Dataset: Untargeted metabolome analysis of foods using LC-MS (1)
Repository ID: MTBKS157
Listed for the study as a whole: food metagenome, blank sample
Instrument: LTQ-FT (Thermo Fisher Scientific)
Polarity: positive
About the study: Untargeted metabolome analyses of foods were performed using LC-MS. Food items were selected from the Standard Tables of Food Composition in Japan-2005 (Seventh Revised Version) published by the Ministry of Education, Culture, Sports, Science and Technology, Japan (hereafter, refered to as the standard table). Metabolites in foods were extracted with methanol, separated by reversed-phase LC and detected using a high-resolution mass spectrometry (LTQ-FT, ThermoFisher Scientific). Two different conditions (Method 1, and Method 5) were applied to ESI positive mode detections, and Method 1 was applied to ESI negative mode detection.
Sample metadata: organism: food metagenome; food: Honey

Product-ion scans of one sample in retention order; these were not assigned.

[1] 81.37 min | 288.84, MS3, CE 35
[271.177,212], [230.969,228], [223.124,999], [198.796,377], [189.145,323], [151.093,227]

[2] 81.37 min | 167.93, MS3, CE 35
[150.006,896], [139.979,77], [138.014,290], [126.989,121], [126.018,601], [121.973,137], [109.994,999], [107.923,38], [96.040,42]

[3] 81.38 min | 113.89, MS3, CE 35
[95.986,999]

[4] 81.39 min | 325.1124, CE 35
[307.191,160], [288.920,415], [287.823,26], [270.984,105], [269.238,339], [268.153,999], [258.898,49], [253.132,27], [247.194,32], [212.060,31], [162.919,39], [144.869,26]

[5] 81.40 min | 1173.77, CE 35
[1155.532,999], [1126.188,251], [1066.856,146], [994.349,22], [993.632,22], [976.621,112], [951.271,67], [869.333,39]

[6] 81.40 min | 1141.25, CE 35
[1123.200,999], [1105.848,64], [1037.467,265], [955.938,135], [945.336,62], [943.665,46], [539.605,52]

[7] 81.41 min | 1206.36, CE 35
[1126.535,216], [1072.332,634], [1020.962,999]

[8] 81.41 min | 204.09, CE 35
[185.994,378], [167.880,999], [162.135,37], [156.031,185], [149.998,77], [144.843,21], [143.944,190], [137.960,314], [126.955,39], [125.888,302], [113.989,633], [96.857,23], [95.991,204]

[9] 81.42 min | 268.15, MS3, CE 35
[252.230,40], [213.203,32], [212.052,999]

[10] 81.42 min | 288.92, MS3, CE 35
[271.241,479], [253.170,992], [126.864,999]

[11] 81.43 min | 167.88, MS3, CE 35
[149.825,577], [137.971,208], [126.984,69], [126.028,999], [121.980,204], [109.976,770], [87.994,57]

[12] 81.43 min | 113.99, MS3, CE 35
[95.922,999]

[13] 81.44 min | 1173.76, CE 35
[1133.895,999], [843.087,577]

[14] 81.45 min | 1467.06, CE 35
[1439.073,999], [1397.335,175], [1254.742,512], [1194.457,136], [1112.787,313], [707.787,162], [706.052,797]

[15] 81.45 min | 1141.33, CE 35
[1123.300,294], [925.704,367], [749.117,596], [746.585,999]

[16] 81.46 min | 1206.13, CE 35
[1131.887,137], [1093.469,999], [543.937,72]

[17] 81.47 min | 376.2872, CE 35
[359.096,872], [358.119,684], [349.429,214], [345.007,102], [341.100,999], [334.088,82], [330.890,259], [327.355,504], [322.967,115], [313.206,108], [285.958,582], [272.164,71], [265.293,281], [255.039,73], [243.892,66], [236.040,56], [227.217,152], [214.944,47], [192.973,87], [186.239,73], [179.091,192], [168.869,47], [163.106,96], [155.043,170], [143.183,113], [141.024,66], [132.994,80], [118.850,84]

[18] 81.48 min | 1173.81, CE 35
[1156.505,57], [1155.597,999], [1131.886,51], [1071.121,114], [1022.203,119], [1017.056,105], [1014.855,40], [986.908,97], [960.185,140], [938.045,128], [910.796,151], [882.551,87], [734.754,42], [661.391,37], [636.273,35], [536.158,81]

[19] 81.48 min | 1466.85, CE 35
[1426.416,269], [1353.884,237], [1201.520,244], [1149.971,999], [770.615,244], [633.669,725]

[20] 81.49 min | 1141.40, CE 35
[1123.479,201], [1122.676,148], [1093.995,999], [1056.890,53], [974.379,232], [548.346,51], [528.809,75], [401.302,93]

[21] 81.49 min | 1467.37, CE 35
[1463.370,327], [1236.575,999], [1222.566,657], [1043.530,360], [631.683,361]

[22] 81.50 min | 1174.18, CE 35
[1159.812,37], [1155.696,999], [1153.934,49], [1150.029,140], [1138.352,54], [1126.880,27], [1126.181,390], [1111.943,123], [1091.049,44], [1076.813,65], [1071.862,46], [1047.781,51], [1041.481,47], [1023.758,42], [1022.504,87], [1018.312,30], [1000.659,68], [994.065,38], [987.973,28], [975.552,158], [960.644,75], [934.556,73], [908.533,37], [884.773,67], [868.610,46], [632.751,24], [367.961,61], [314.243,28]

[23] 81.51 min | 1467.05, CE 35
[1293.490,192], [862.705,999]

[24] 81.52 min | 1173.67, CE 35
[1156.282,92], [1155.388,999], [1125.906,316], [1093.232,209], [1017.378,24], [948.179,300], [931.504,94], [916.462,560], [547.330,41], [444.977,59]

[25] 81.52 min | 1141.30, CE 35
[1123.029,999], [1118.099,186], [1117.347,155], [1093.565,117], [1011.637,118], [996.697,146], [974.129,221], [745.686,371], [718.999,95], [710.354,48]

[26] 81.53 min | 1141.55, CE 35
[1123.137,999], [1112.799,128], [1102.002,207], [1077.176,152], [941.642,76], [547.234,68]

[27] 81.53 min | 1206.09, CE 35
[1161.588,999], [1016.130,515]

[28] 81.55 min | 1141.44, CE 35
[1130.286,86], [1123.166,999], [1117.494,348], [1093.562,150], [1082.089,159], [1037.152,57], [1007.355,76], [906.292,84], [450.110,40]

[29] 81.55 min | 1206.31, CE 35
[1191.200,100], [1187.906,999], [1185.012,102], [1184.073,474], [1183.002,54], [1141.596,478], [1101.614,96], [1082.405,210], [1072.552,148], [1062.082,37], [1053.238,177], [993.873,250], [990.701,259], [981.163,307], [961.694,177], [918.798,388], [908.391,320], [739.738,115], [551.601,226], [495.959,324], [345.270,38]

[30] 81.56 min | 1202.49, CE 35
[1112.212,999], [859.862,694], [853.587,188], [746.673,252]
